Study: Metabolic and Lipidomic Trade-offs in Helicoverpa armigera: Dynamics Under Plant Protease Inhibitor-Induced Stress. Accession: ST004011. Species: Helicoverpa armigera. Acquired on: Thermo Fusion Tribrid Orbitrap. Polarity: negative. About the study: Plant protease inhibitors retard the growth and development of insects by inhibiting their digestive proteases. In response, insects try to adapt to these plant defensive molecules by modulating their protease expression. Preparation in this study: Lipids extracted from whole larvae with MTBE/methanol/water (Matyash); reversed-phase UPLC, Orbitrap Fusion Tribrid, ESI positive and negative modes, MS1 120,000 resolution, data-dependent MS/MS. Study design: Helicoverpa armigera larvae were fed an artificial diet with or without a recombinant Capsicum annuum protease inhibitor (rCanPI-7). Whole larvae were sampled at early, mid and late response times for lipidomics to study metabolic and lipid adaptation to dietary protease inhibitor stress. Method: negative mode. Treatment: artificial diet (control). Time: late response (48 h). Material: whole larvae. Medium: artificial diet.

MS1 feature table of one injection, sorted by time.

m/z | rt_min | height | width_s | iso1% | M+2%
379.173 | 0.64 | 2.9e4 | 10 | - | -
389.183 | 0.64 | 2.8e4 | 11 | - | -
241.120 | 0.64 | 2.8e4 | 9 | - | -
308.077 | 0.64 | 2.7e4 | 8 | - | -
376.188 | 0.64 | 2.7e4 | 9 | - | -
342.168 | 0.64 | 2.6e4 | 9 | - | -
389.194 | 0.64 | 2.6e4 | 7 | - | -
342.106 | 0.64 | 2.6e4 | 9 | - | -
285.146 | 0.64 | 2.4e4 | 9 | - | -
375.178 | 0.64 | 2.3e4 | 9 | - | -
279.147 | 0.64 | 2.3e4 | 9 | - | -
271.131 | 0.64 | 2.2e4 | 10 | - | -
393.189 | 0.64 | 2.0e4 | 24 | - | -
280.909 | 0.67 | 9.4e4 | 7 | - | -
281.108 | 0.67 | 8.7e4 | 11 | - | -
458.168 | 0.67 | 8.6e4 | 9 | - | -
447.151 | 0.67 | 8.5e4 | 11 | - | -
389.110 | 0.67 | 6.5e4 | 9 | - | -
311.102 | 0.67 | 6.4e4 | 7 | - | -
308.055 | 0.67 | 6.0e4 | 7 | - | -
273.050 | 0.67 | 5.9e4 | 7 | - | -
444.153 | 0.67 | 5.8e4 | 7 | - | -
411.189 | 0.67 | 5.6e4 | 13 | - | -
261.135 | 0.67 | 5.3e4 | 13 | - | -
319.104 | 0.67 | 5.1e4 | 11 | - | -
437.242 | 0.67 | 5.1e4 | 13 | - | -
541.242 | 0.67 | 5.0e4 | 7 | - | -
283.104 | 0.67 | 4.4e4 | 11 | - | -
325.082 | 0.67 | 4.3e4 | 7 | - | -
227.141 | 0.67 | 4.2e4 | 7 | - | -
505.099 | 0.67 | 4.2e4 | 7 | - | -
463.126 | 0.67 | 4.1e4 | 13 | - | -
326.173 | 0.67 | 4.0e4 | 9 | - | -
435.225 | 0.67 | 3.9e4 | 13 | - | -
286.071 | 0.67 | 3.7e4 | 12 | - | -
307.094 | 0.67 | 3.4e4 | 15 | - | -
292.104 | 0.67 | 3.4e4 | 11 | - | -
386.173 | 0.67 | 3.1e4 | 9 | - | -
322.115 | 0.67 | 3.0e4 | 11 | - | -
283.070 | 0.67 | 2.8e4 | 9 | - | -
286.130 | 0.67 | 2.7e4 | 9 | - | -
409.173 | 0.67 | 2.7e4 | 11 | - | -
340.126 | 0.67 | 2.7e4 | 13 | - | -
302.066 | 0.67 | 2.6e4 | 9 | - | -
258.183 | 0.67 | 2.5e4 | 7 | - | -
302.089 | 0.67 | 2.5e4 | 12 | - | -
459.153 | 0.67 | 2.4e4 | 7 | - | -
296.100 | 0.67 | 2.4e4 | 10 | - | -
311.136 | 0.67 | 2.3e4 | 9 | - | -
278.089 | 0.67 | 2.3e4 | 10 | - | -
291.099 | 0.67 | 2.0e4 | 10 | - | -
300.086 | 0.67 | 1.9e4 | 12 | - | -
259.119 | 0.67 | 1.9e4 | 14 | - | -
459.309 | 0.70 | 8.2e4 | 15 | 34 | -
473.325 | 0.70 | 8.1e4 | 11 | - | -
482.168 | 0.70 | 6.3e4 | 9 | - | -
467.168 | 0.70 | 6.0e4 | 11 | - | -
273.135 | 0.70 | 4.4e4 | 13 | - | -
255.136 | 0.70 | 4.1e4 | 9 | - | -
275.151 | 0.70 | 3.7e4 | 13 | - | -
407.185 | 0.70 | 3.5e4 | 16 | - | -
323.111 | 0.70 | 3.4e4 | 9 | - | -
502.195 | 0.70 | 3.3e4 | 11 | - | -
340.188 | 0.70 | 3.2e4 | 13 | - | -
351.167 | 0.70 | 3.0e4 | 9 | - | -
260.151 | 0.70 | 2.6e4 | 9 | - | -
340.225 | 0.70 | 2.5e4 | 7 | - | -
352.163 | 0.70 | 2.5e4 | 7 | - | -
315.109 | 0.70 | 1.7e4 | 13 | - | -
537.293 | 0.73 | 9.5e4 | 11 | - | -
481.137 | 0.73 | 9.2e4 | 7 | - | -
427.175 | 0.73 | 8.3e4 | 9 | - | -
419.121 | 0.73 | 8.2e4 | 13 | - | -
598.248 | 0.73 | 6.1e4 | 7 | - | -
370.178 | 0.73 | 5.9e4 | 7 | - | -
425.205 | 0.73 | 5.8e4 | 11 | - | -
333.156 | 0.73 | 5.7e4 | 11 | - | -
411.216 | 0.73 | 5.7e4 | 11 | - | -
482.289 | 0.73 | 5.5e4 | 9 | - | -
291.182 | 0.73 | 5.3e4 | 9 | - | -
429.191 | 0.73 | 5.3e4 | 11 | - | -
303.145 | 0.73 | 4.9e4 | 15 | - | -
381.178 | 0.73 | 4.5e4 | 13 | - | -
486.200 | 0.73 | 4.4e4 | 7 | - | -
437.204 | 0.73 | 3.8e4 | 7 | - | -
365.182 | 0.73 | 3.6e4 | 11 | - | -
575.249 | 0.73 | 3.6e4 | 7 | - | -
317.161 | 0.73 | 3.5e4 | 11 | - | -
315.182 | 0.73 | 3.5e4 | 13 | - | -
432.262 | 0.73 | 3.4e4 | 11 | - | -
257.140 | 0.73 | 3.3e4 | 9 | - | -
287.151 | 0.73 | 3.2e4 | 11 | - | -
429.147 | 0.73 | 3.0e4 | 7 | - | -
436.248 | 0.73 | 2.9e4 | 7 | - | -
430.282 | 0.73 | 2.7e4 | 13 | - | -
329.199 | 0.73 | 2.5e4 | 11 | - | -
434.233 | 0.73 | 2.4e4 | 15 | - | -
258.135 | 0.73 | 2.4e4 | 9 | - | -
256.156 | 0.73 | 2.4e4 | 15 | - | -
375.203 | 0.73 | 2.3e4 | 9 | - | -
